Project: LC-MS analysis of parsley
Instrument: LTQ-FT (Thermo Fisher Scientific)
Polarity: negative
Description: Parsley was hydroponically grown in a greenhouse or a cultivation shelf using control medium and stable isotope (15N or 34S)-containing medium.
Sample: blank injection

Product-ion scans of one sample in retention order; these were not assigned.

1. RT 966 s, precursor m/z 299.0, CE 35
253.1 100
280.9 4
255.2 4
207.2 2

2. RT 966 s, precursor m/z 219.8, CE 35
201.8 100
175.9 37
204.8 27
220.0 22
181.7 8
145.8 8
184.1 5

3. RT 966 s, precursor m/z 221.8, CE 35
203.9 100
206.8 44
221.8 21
175.9 19
178.0 19
185.9 13
194.9 8
177.2 6

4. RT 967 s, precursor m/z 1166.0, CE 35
1006.2 100
906.2 18

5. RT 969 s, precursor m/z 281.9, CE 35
235.9 100
263.9 17
237.9 5
246.0 5

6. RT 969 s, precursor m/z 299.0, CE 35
253.1 100
255.0 3
281.2 2

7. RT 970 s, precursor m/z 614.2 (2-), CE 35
596.2 100
597.2 31
594.4 27
570.8 23
595.5 15
567.7 13
539.0 12
604.5 12
467.7 11
552.1 9
256.2 7

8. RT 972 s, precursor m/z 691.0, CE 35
682.9 100
629.6 90
602.5 88
654.6 88
626.5 48
325.6 40
308.2 37

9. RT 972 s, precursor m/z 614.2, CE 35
569.3 100
566.0 86
567.9 74
588.4 56
596.7 49
596.0 22
605.4 19
570.0 15
516.1 13
507.1 13
552.9 12
478.8 9
539.8 9
556.7 5

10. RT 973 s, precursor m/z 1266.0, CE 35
1100.6 100
1105.9 69
906.0 43

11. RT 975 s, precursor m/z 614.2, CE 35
568.0 100
590.7 72
595.3 53
604.7 52
507.9 33
613.8 33
488.7 26
596.0 17
569.9 15
596.6 14
551.0 14
504.5 9

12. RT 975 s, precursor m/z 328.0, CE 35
281.9 100
235.9 25
309.8 6
185.0 4
292.3 3
296.2 3
300.1 3
160.9 2
231.8 2

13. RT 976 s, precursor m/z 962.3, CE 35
953.1 100
942.6 61
943.9 37

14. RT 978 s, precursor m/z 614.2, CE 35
595.8 100
597.2 30
555.0 22
539.6 14
524.9 8

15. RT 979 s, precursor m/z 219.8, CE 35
203.9 100
178.0 18
176.1 17
206.9 15
194.4 5
206.1 3
205.1 3
185.9 2

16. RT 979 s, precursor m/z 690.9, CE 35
682.3 100
644.7 87
673.3 34
690.7 33
603.0 21
623.7 21
630.0 17
622.7 8

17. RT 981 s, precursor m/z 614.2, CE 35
545.5 100
524.8 87
568.0 83
613.9 79
607.3 65
595.9 53
606.3 38
528.7 26
594.7 11

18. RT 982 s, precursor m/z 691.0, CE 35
645.0 100
663.3 34

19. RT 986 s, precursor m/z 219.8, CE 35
201.8 100
204.8 61
176.0 20
174.1 8
192.0 7
146.0 7
129.2 6
173.0 6
219.9 5
126.1 3
158.0 3
134.9 2

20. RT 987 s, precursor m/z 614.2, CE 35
606.8 100
567.4 93
591.8 84
367.8 73
537.1 63
595.0 57
598.9 24
568.8 20
598.0 13
604.6 11

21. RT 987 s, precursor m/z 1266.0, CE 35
1106.2 100

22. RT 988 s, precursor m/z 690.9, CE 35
672.9 100
617.0 91
654.9 78
666.0 69
632.7 48

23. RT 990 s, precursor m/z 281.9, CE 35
235.9 100
264.0 4
245.9 3
267.0 3
238.1 2

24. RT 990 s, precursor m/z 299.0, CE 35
253.0 100
207.0 4
281.0 3
254.9 2
227.2 2

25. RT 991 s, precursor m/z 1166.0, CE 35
1006.1 100
906.0 14

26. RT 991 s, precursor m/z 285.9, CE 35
240.0 100
267.6 7
241.8 6
248.1 5
257.4 3
213.8 3

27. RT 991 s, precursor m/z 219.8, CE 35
201.9 100
204.9 72
175.8 18
219.9 14
182.3 9
202.7 9
189.0 9
145.9 8
173.0 7
184.0 6
175.0 5
201.2 5
203.9 3
174.0 3
191.2 2

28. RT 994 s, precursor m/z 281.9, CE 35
235.9 100
245.9 11
264.0 5
238.1 3
252.2 3
197.9 3

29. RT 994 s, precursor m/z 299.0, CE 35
253.1 100
281.2 3

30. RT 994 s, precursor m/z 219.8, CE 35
201.8 100
205.0 41
175.9 20
220.0 14
146.0 11
182.0 9
202.7 8
173.0 8
204.2 5
174.9 4
174.0 4
145.2 3
177.0 3
126.1 3
184.2 3
192.0 2

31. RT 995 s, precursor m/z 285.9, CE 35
240.0 100
241.9 12
279.9 5
243.0 3
270.8 2
270.0 2

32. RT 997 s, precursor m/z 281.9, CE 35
235.9 100
264.0 9
245.8 4
237.9 3
273.4 3

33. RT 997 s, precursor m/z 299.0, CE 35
253.0 100
254.9 6
264.1 2

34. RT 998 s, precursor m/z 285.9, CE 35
240.0 100
198.0 4
267.5 4
268.1 4
242.1 4
250.0 2
202.0 2

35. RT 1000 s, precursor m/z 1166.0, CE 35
1006.1 100
906.1 51
1166.3 5

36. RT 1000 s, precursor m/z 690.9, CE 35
623.4 100
666.5 86
668.5 78
650.1 51
690.9 42
661.8 33
673.5 28
632.8 15

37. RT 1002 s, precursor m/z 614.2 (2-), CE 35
568.8 100
604.5 84
591.4 59
559.8 53
567.9 51

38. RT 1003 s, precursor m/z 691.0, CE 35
646.5 100
682.8 92
655.0 61
667.7 44
540.4 33
673.9 13

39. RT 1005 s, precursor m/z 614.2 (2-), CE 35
567.9 100
526.9 35
361.1 30
583.8 13
217.9 11
592.9 10
607.2 7

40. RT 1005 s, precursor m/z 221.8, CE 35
203.9 100
178.0 23
207.0 16
177.0 6
175.9 4
204.7 4
147.8 2
185.8 2

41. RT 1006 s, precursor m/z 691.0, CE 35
644.1 100
659.3 99
589.9 78
595.2 71
673.1 47
578.9 37
369.0 37
644.8 35
533.7 19

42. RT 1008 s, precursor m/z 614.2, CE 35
605.8 100
479.6 92
590.8 46
614.1 30
526.6 28
551.8 25
524.4 15
569.0 9
466.2 6
577.7 5

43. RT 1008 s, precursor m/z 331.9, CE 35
285.9 100
240.0 14
287.8 8
185.2 5
314.1 4
270.0 4
295.2 3

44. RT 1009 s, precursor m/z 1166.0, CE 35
1006.0 100
1166.1 20
1133.5 18

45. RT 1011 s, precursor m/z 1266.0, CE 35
1005.8 100
1106.3 52
1197.7 13

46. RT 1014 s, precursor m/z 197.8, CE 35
179.1 100
153.8 94
169.9 58
153.1 44
124.9 38
197.6 35
155.1 30
135.2 23
98.1 23
136.0 22
171.1 17
82.8 16
183.1 13
179.9 10
152.0 8
124.0 7

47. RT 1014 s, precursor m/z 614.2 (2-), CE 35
591.0 100
567.9 17
549.4 16
486.8 15
568.6 7
584.0 5

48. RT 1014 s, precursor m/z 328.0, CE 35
282.0 100
235.9 24
283.9 12
172.1 8
310.7 8
240.1 7
185.0 5
182.7 5
308.2 4
291.0 2
253.2 2
207.9 2

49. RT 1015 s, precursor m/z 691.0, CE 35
669.6 100
644.9 53
677.1 53
627.0 39
629.7 36
673.7 35
526.0 27
651.6 20
681.4 18
690.7 14

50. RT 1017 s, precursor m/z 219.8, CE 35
201.9 100
204.9 28
184.0 14
146.0 10
176.0 9
157.1 6
147.7 4
219.9 4
174.9 3
160.6 3
177.2 2
174.1 2

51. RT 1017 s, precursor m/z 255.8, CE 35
219.9 100
209.0 15
217.9 10
211.1 4
210.1 3

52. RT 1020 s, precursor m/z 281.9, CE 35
235.9 100
264.0 7
246.0 5
237.9 3
254.0 2

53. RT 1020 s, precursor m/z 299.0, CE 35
253.0 100
281.0 6
255.1 2

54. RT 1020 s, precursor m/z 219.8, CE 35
201.9 100
204.9 36
176.1 12
175.3 9
183.7 8
146.2 7
192.0 6
219.8 6
181.8 4
105.0 4
127.1 4
202.8 2
88.9 2

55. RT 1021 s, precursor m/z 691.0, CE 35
545.4 100
627.1 52
644.9 51
512.0 47
672.3 40
661.6 20
654.9 19
662.7 15
554.8 10

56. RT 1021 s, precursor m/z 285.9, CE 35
240.0 100
241.8 10
224.0 9
268.0 8
250.0 6
267.1 6
200.9 5
255.8 4
285.8 4
143.2 4

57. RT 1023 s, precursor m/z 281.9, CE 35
235.9 100
245.8 6
264.0 4
238.0 3

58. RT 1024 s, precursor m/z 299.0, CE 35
253.0 100

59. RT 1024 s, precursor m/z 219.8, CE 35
201.9 100
204.9 52
184.0 9
175.8 8
219.6 4
83.0 3
191.0 3
145.9 3
117.1 2
192.2 2
175.1 2

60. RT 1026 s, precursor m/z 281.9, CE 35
235.9 100
263.9 15
246.0 4
263.1 3
238.2 2

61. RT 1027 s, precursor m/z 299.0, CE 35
253.0 100
254.9 2
281.1 2

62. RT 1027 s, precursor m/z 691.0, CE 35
644.5 100
620.2 78
622.9 60

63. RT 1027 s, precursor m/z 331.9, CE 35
286.0 100
286.8 17
304.0 8
239.9 7
287.6 7
236.0 7
313.7 6
284.0 6
332.0 5
175.1 4
296.0 4
288.2 3
242.1 2
